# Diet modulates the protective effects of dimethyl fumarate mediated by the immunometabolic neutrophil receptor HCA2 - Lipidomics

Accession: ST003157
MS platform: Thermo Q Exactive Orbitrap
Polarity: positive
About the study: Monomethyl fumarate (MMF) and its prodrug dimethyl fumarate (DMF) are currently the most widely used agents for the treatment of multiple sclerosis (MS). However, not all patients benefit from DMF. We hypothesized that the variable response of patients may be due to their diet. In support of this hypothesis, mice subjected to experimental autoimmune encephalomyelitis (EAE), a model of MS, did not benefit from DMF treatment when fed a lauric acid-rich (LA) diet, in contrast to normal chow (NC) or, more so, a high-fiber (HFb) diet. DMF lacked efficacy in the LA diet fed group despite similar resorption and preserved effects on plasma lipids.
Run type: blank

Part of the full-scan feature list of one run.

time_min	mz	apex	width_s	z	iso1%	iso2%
36.57	802.827	2.1e4	16	-	-	-
36.57	523.514	1.9e4	27	-	-	-
36.57	340.157	1.8e4	7	-	-	-
36.60	610.621	4.5e4	237	-	-	-
36.60	526.528	3.6e4	117	-	-	-
36.60	759.223	2.7e4	146	-	-	-
36.60	734.689	2.2e4	7	-	-	-
36.60	935.731	2.1e4	13	-	-	-
36.60	508.866	2.0e4	8	-	-	-
36.62	436.433	4.5e4	313	-	-	-
36.68	1196.780	5.0e4	13	-	-	-
36.68	1141.796	3.9e4	51	-	-	-
36.68	1238.782	2.6e4	13	-	-	-
36.73	918.811	5.2e4	30	-	-	-
36.73	1144.788	4.9e4	10	-	-	-
36.73	477.857	4.9e4	7	-	-	-
36.73	1189.770	4.6e4	12	-	-	-
36.73	1268.776	4.5e4	13	-	-	-
36.73	1264.763	4.5e4	13	-	-	-
36.73	540.947	4.4e4	15	-	-	-
36.73	1209.786	3.9e4	17	-	-	-
36.73	1129.786	3.9e4	14	-	-	-
36.78	1148.772	4.4e4	10	-	-	-
36.78	1020.799	3.0e4	19	-	-	-
36.81	828.894	4.2e4	13	-	-	-
36.81	692.918	3.9e4	12	-	-	-
36.81	445.121	3.0e4	9	-	-	-
36.81	1266.763	2.9e4	16	-	-	-
36.81	554.177	2.6e4	7	-	-	-
36.81	704.897	2.5e4	13	-	-	-
36.83	636.909	5.0e4	7	-	-	-
36.83	990.799	3.2e4	6	-	-	-
36.83	1140.796	3.0e4	13	-	-	-
36.83	508.190	2.9e4	6	-	-	-
36.83	559.133	2.8e4	6	-	-	-
36.83	500.935	1.8e4	6	-	-	-
36.85	854.828	5.3e4	6	-	-	-
36.85	936.830	5.2e4	13	-	-	-
36.85	1152.779	4.4e4	13	-	-	-
36.85	1004.819	4.2e4	6	-	-	-
36.85	800.857	3.7e4	6	-	-	-
36.85	952.811	3.1e4	6	-	-	-
36.85	786.840	2.6e4	6	-	-	-
36.85	492.886	2.5e4	9	-	-	-
36.85	548.891	2.5e4	7	-	-	-
36.85	787.844	2.3e4	4	-	-	-
36.85	888.828	2.2e4	6	-	-	-
36.85	998.802	2.0e4	4	-	-	-
36.85	820.841	1.9e4	6	-	-	-
36.88	438.914	3.4e4	7	-	-	-
36.88	506.902	3.3e4	7	-	-	-
36.88	642.877	2.8e4	6	-	-	-
36.88	616.878	2.7e4	6	-	-	-
36.88	760.825	2.1e4	4	-	-	-
36.88	424.900	2.1e4	11	-	-	-
36.90	524.878	1.5e4	10	-	-	-
36.90	660.853	1.2e4	6	-	-	-
36.93	456.889	2.5e4	11	-	-	-
36.93	470.905	1.4e4	11	-	-	-
36.93	458.885	9.5e3	8	-	-	-
36.98	464.889	1.3e4	5	-	-	-
36.98	496.878	1.2e4	8	-	-	-
36.98	450.873	1.1e4	7	-	-	-
36.98	518.858	9.8e3	17	-	-	-
36.98	482.862	8.5e3	15	-	-	-
37.07	431.354	1.4e4	21	1	38	-
37.07	921.764	1.1e4	15	1	58	-
37.07	935.742	1.0e4	13	1	60	-
37.07	937.757	9.9e3	13	1	67	-
37.07	923.777	9.1e3	15	-	-	-
37.31	362.868	8.0e3	34	-	-	-
37.45	294.880	7.4e3	41	-	-	-
